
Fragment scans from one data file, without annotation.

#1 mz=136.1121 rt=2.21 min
-----
mz 91.0542 | abundance 0.02
mz 94.0651 | abundance 0.25
mz 121.0886 | abundance 0.01
mz 136.1120 | abundance 1.00
-----
